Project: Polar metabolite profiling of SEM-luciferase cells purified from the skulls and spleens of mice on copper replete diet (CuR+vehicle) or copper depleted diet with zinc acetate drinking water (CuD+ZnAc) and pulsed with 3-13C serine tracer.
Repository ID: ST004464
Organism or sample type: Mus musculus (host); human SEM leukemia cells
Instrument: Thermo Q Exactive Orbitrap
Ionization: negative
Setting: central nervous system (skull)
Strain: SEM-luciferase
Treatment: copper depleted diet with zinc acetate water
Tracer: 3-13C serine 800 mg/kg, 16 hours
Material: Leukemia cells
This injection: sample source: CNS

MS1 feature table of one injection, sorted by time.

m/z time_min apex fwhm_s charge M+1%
225.004 15.68 2.3e5 35 - -
351.004 15.68 1.2e5 8 - -
175.017 15.68 1.1e5 20 - -
365.009 15.70 1.2e5 21 - -
111.009 15.72 1.4e6 5 - -
175.033 15.72 1.2e5 44 - -
196.904 15.72 1.1e5 64 - -
444.966 15.74 9.1e4 19 - -
408.004 15.78 2.0e5 18 - -
395.950 15.80 1.5e5 22 - -
106.041 15.84 2.0e5 12 - -
111.009 15.86 1.5e6 12 - -
350.862 15.86 8.6e4 58 - -
389.476 15.88 5.2e5 28 - -
154.051 15.88 9.4e4 66 - -
123.999 15.90 1.9e6 46 - -
145.015 15.90 1.2e6 32 - -
390.475 15.90 1.0e5 28 - -
101.025 15.94 1.3e6 21 - -
106.996 15.96 3.2e6 14 - -
112.988 15.96 5.5e5 22 - -
779.964 15.96 2.8e5 28 1 30
192.912 15.96 1.3e5 68 - -
125.900 15.98 1.9e5 20 - -
389.978 15.98 1.7e5 29 - -
258.922 16.00 1.6e5 245 - -
94.983 16.00 9.2e4 34 - -
111.009 16.02 1.5e6 6 - -
134.865 16.02 1.3e5 91 - -
125.900 16.04 1.5e5 21 - -
154.004 16.04 9.4e4 12 - -
111.009 16.08 1.4e6 7 - -
153.991 16.08 1.3e5 71 - -
197.997 16.14 2.1e5 108 - -
155.000 16.15 7.3e5 49 - -
106.996 16.17 3.2e6 32 - -
96.970 16.17 1.3e6 38 - -
197.978 16.17 1.9e5 36 - -
175.017 16.17 1.2e5 31 - -
111.009 16.19 1.5e6 20 - -
390.983 16.19 9.6e4 76 - -
231.975 16.21 1.8e5 28 - -
134.961 16.21 1.0e5 26 - -
210.932 16.21 9.7e4 58 - -
261.967 16.23 3.0e5 22 - -
353.976 16.23 1.4e5 24 - -
154.003 16.29 1.1e5 15 - -
112.988 16.31 4.5e5 9 - -
155.000 16.33 6.9e5 51 - -
106.041 16.33 8.9e4 16 - -
381.989 16.35 4.9e5 19 - -
125.900 16.39 1.5e5 8 - -
328.926 16.47 2.0e5 112 - -
208.935 16.47 1.8e5 86 - -
123.999 16.49 1.7e6 7 - -
125.900 16.49 1.7e5 15 - -
406.904 16.49 1.5e5 57 - -
175.033 16.55 9.8e4 26 - -
175.017 16.61 1.2e5 26 - -
138.020 16.63 1.0e6 31 - -
235.954 16.65 2.7e5 95 - -
132.868 16.65 2.3e5 105 - -
154.051 16.65 8.7e4 17 - -
313.932 16.70 2.4e5 91 - -
106.996 16.72 2.9e6 7 - -
112.988 16.72 4.6e5 26 - -
228.993 16.72 1.6e5 41 - -
153.991 16.72 1.1e5 14 - -
425.972 16.74 2.2e5 19 - -
129.020 16.76 3.1e6 6 - -
125.900 16.76 1.8e5 13 - -
111.009 16.78 1.4e6 17 - -
401.961 16.78 1.9e5 19 - -
175.018 16.80 9.5e4 14 - -
197.978 16.86 2.1e5 57 - -
105.019 16.92 9.0e5 12 - -
112.988 16.92 4.2e5 33 - -
125.900 16.92 2.2e5 19 - -
175.033 16.94 8.9e4 25 - -
138.020 16.96 1.0e6 5 - -
197.975 16.96 8.6e4 8 - -
111.009 17.00 1.4e6 13 - -
99.009 17.00 1.0e6 18 - -
174.955 17.00 1.4e5 46 - -
111.009 17.14 1.3e6 7 - -
155.000 17.14 6.4e5 22 - -
153.991 17.24 8.9e4 18 - -
96.970 17.28 1.1e6 37 - -
155.000 17.33 6.0e5 15 - -
197.978 17.33 1.5e5 19 - -
138.020 17.35 9.8e5 11 - -
